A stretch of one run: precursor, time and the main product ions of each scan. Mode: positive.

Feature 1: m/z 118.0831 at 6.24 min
strong (>30%): 118.083
medium (5-30%): 112.520

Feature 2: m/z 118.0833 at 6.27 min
strong (>30%): 118.084
medium (5-30%): 94.941 96.987

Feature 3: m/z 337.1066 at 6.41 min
strong (>30%): 337.107
medium (5-30%): 260.908 329.040 132.962 116.934 271.940 154.004 80.938 130.999 263.017 128.065 297.100 292.982 223.103

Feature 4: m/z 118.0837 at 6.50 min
strong (>30%): 118.085
medium (5-30%): 95.514

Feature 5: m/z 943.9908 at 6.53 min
strong (>30%): 943.992
medium (5-30%): 237.082 757.102 581.360 765.746 904.715 149.017 853.664 233.043 426.344 218.153 939.506 164.044 762.826 704.849 831.094 887.004 905.856

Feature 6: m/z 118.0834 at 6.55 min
strong (>30%): 118.082
weak (<5%): 117.925

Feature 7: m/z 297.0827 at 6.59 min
strong (>30%): 283.026 266.995 225.047 265.024 231.010 252.009
medium (5-30%): 131.003 223.028 279.939 266.024 295.229 214.976 285.009 149.131 238.972 268.985 166.057 229.003

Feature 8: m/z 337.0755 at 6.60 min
strong (>30%): 223.069 233.000 227.048 331.220 247.211 114.911 278.968 224.048 262.996 246.195 151.112 330.911 310.993 264.998

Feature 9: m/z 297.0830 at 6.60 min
strong (>30%): 225.040 284.026 285.033 283.029
medium (5-30%): 267.997 226.039 258.993 192.015 194.992 209.108 229.001 266.020 184.922 227.038 257.071 282.057 209.015 223.025

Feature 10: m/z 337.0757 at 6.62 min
strong (>30%): 337.080
medium (5-30%): 167.024 315.948 244.993 227.054 295.060 278.027 224.995 242.954 136.952 263.001 276.953
weak (<5%): 329.180 224.125

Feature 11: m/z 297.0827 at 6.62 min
strong (>30%): 283.030 284.031 267.000 225.043 169.111 166.041 267.995 283.057
medium (5-30%): 256.052 181.968 281.203 163.072 239.025 266.020 267.328 218.020 227.021 265.021

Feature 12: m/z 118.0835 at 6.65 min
strong (>30%): 118.083
medium (5-30%): 108.941 94.010 105.016

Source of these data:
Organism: Citrus sinensis
Acquired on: maXis 4G
Study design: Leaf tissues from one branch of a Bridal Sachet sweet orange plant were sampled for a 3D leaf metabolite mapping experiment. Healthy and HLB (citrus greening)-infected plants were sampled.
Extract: ethanol (100%)
Material: leaf
Data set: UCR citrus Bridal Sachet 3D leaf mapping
